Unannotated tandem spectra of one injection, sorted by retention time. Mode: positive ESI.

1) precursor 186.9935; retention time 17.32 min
m_z = [104.9931, 127.9581, 145.0991, 169.9612, 169.9668, 169.9705, 186.9934]
height = [26, 26, 21, 37, 100, 47, 90]

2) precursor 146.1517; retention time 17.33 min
m_z = [57.0715, 58.0641, 58.0706, 61.0858, 72.0796, 83.0155, 86.0643, 86.1024, 88.1120, 100.1086, 100.1171, 103.0950, 104.0426, 104.1074, 104.1161, 104.9930, 146.1494, 146.1528]
height = [4, 4, 4, 4, 4, 4, 4, 4, 4, 4, 7, 4, 4, 4, 4, 4, 45, 100]

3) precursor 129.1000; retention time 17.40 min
m_z = [55.0614, 69.0766, 84.0821, 87.0567, 87.0606, 111.1167, 129.0984, 129.1017]
height = [5, 10, 10, 45, 30, 15, 50, 100]

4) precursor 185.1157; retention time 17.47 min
m_z = [84.0797, 84.0822, 142.9407, 143.9967, 149.0917, 166.9631, 167.9632, 170.0958, 185.1126, 185.1184]
height = [22, 22, 11, 11, 11, 11, 11, 11, 95, 100]

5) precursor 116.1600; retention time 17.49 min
m_z = [72.0819, 74.0991]
height = [5, 100]

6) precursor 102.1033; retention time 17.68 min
m_z = [58.0673, 58.0737, 60.0488, 60.0849, 74.0990, 74.1027]
height = [26, 17, 100, 99, 50, 27]

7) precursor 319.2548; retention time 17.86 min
m_z = [59.0645, 319.2527]
height = [7, 100]

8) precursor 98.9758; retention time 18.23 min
m_z = [54.0556, 54.9883, 54.9945, 54.9987, 58.0664, 58.0707, 72.0485, 98.9741, 98.9783]
height = [5, 28, 19, 9, 14, 9, 28, 90, 100]

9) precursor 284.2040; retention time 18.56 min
m_z = [88.1107, 133.0844, 239.1433, 249.1768, 267.1561, 284.2064]
height = [26, 19, 31, 19, 19, 100]

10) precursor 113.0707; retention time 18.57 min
m_z = [67.0915, 69.0310, 69.0357, 71.0220, 84.0798, 96.0858, 113.0706]
height = [32, 32, 32, 32, 32, 32, 100]

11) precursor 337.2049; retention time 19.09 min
m_z = [59.0620, 59.0664, 59.0707, 84.0938, 195.0833, 337.2047, 337.2098]
height = [55, 55, 25, 5, 5, 65, 100]

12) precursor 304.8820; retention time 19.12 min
m_z = [113.0570, 199.1622, 222.9718, 288.1360]
height = [100, 100, 100, 100]

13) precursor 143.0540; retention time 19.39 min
m_z = [59.0698, 83.0015, 84.0811, 84.0849, 101.0070, 101.1064, 102.0848, 102.0919, 143.0540, 143.0574]
height = [39, 61, 80, 80, 100, 80, 39, 39, 61, 61]

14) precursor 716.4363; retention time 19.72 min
m_z = [592.7894, 610.8961, 611.3116, 631.7302, 654.7958, 654.8754, 654.9658, 672.8475, 714.1733, 716.4292, 716.4368]
height = [11, 11, 11, 11, 11, 11, 11, 11, 11, 100, 89]

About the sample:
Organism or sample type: Homo sapiens
Preparation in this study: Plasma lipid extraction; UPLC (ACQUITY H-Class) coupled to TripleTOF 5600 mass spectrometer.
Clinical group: cervical cancer
Material: plasma
Study: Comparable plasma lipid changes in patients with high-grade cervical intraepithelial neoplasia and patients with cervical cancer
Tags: Cervical cancer, Lipid metabolism
